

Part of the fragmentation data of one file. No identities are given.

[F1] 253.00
ProductMz height
53.0000   61
67.0000   100
91.0000   87
108.0000  18
124.0000  12
144.0000  17
164.0000  98
203.0000  12
